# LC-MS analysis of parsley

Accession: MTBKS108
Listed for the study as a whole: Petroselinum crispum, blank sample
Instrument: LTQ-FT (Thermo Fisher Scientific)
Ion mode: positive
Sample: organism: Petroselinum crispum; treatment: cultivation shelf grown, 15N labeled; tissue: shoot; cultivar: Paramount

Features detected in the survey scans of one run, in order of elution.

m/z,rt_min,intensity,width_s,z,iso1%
831.433,88.36,2.3e4,39,-,-
752.518,88.42,3.2e4,17,-,-
327.078,88.48,4.1e4,22,-,-
773.452,88.48,2.1e4,17,-,-
391.263,88.55,4.2e4,26,-,-
874.515,88.61,2.4e4,15,-,-
373.253,88.61,2.3e4,16,-,-
708.490,88.80,3.1e4,20,-,-
623.379,88.85,1.5e5,26,1,39
277.143,88.85,7.5e4,25,-,-
658.415,88.90,2.0e5,28,1,37
663.370,88.90,1.5e5,26,1,33
605.368,88.90,8.1e4,26,1,32
957.486,88.98,2.3e4,13,-,-
814.529,88.98,2.1e4,27,-,-
835.455,89.07,2.2e4,18,-,-
507.321,89.12,1.0e5,24,1,24
669.420,89.12,4.5e4,29,1,60
664.463,89.12,3.6e4,19,-,-
263.213,89.12,3.3e4,24,-,-
685.393,89.12,2.4e4,24,-,-
936.561,89.12,2.4e4,27,-,-
747.083,89.12,2.1e4,37,-,-
750.200,89.19,2.4e4,69,-,-
516.973,89.19,2.3e4,198,-,-
560.321,89.30,2.3e4,277,-,-
536.295,89.30,2.1e4,38,-,-
843.095,89.38,3.1e4,130,-,-
496.339,89.47,1.4e5,52,-,-
575.314,89.47,3.6e4,48,-,-
743.479,89.47,2.9e4,96,-,-
750.206,89.47,2.7e4,169,-,-
519.212,89.47,2.6e4,169,-,-
809.622,89.56,1.2e5,52,1,57
535.292,89.56,6.6e4,48,-,-
992.676,89.56,3.2e4,31,-,-
959.679,89.56,2.2e4,76,-,-
519.318,89.64,3.6e4,51,-,-
848.518,89.64,2.5e4,26,-,-
576.410,89.91,2.5e4,25,-,-
597.342,89.91,2.1e4,25,-,-
547.316,89.91,2.0e4,24,-,-
510.364,89.99,3.3e4,19,-,-
531.292,89.99,3.3e4,19,-,-
493.337,89.99,2.8e4,19,-,-
345.282,90.07,2.1e4,644,-,-
357.204,90.31,5.9e4,32,-,-
737.471,90.31,4.4e4,43,-,-
217.158,90.31,3.5e4,24,-,-
964.827,90.31,2.7e4,44,-,-
373.177,90.39,1.3e5,24,1,17
235.169,90.39,1.1e5,28,1,18
671.426,90.39,8.0e4,28,1,32
398.230,90.39,2.9e4,19,-,-
352.248,90.39,2.5e4,19,-,-
601.425,90.39,2.3e4,32,-,-
726.441,90.73,1.5e5,24,1,48
747.370,90.73,1.3e5,24,1,38
691.404,90.73,6.3e4,20,1,38
731.397,90.73,6.3e4,24,-,-
529.352,90.73,3.8e4,24,-,-
389.210,90.73,2.2e4,29,-,-
652.159,90.79,2.3e4,143,-,-
1124.126,90.79,2.0e4,48,-,-
459.355,90.93,1.1e5,24,-,-
475.329,90.93,8.1e4,24,1,26
420.347,90.93,4.3e4,24,-,-
403.321,90.93,2.6e4,21,-,-
964.826,90.93,2.4e4,16,-,-
402.337,90.93,2.2e4,24,-,-
282.279,91.00,8.6e4,26,1,17
429.333,91.00,3.2e4,39,-,-
742.472,91.07,2.0e4,21,-,-
959.684,91.14,2.0e4,17,-,-
562.073,91.14,2.0e4,161,-,-
295.227,91.23,1.1e5,26,-,-
277.216,91.23,9.4e4,22,-,-
833.435,91.28,2.1e4,81,-,-
911.370,91.33,3.1e4,18,-,-
750.203,91.33,2.6e4,62,-,-
890.534,91.33,2.3e4,21,-,-
815.429,91.38,2.6e4,64,-,-
893.485,91.44,6.5e4,57,1,50
399.251,91.44,4.5e4,25,-,-
888.531,91.48,1.5e5,64,1,49
909.459,91.48,8.9e4,60,1,56
853.493,91.53,1.4e5,56,1,49
679.344,91.53,1.2e5,28,1,37
661.421,91.53,6.6e4,23,1,37
658.415,91.60,1.2e5,25,1,40
691.443,91.60,5.2e4,48,-,-
663.371,91.60,4.7e4,28,1,40
815.441,91.60,3.1e4,45,-,-
461.327,91.60,2.9e4,22,-,-
479.335,91.60,2.6e4,28,1,39
617.419,91.66,7.8e4,29,-,-
565.404,91.66,7.0e4,22,1,40
759.462,91.66,3.4e4,47,1,43
794.505,91.66,3.2e4,44,-,-
799.456,91.66,2.1e4,32,-,-
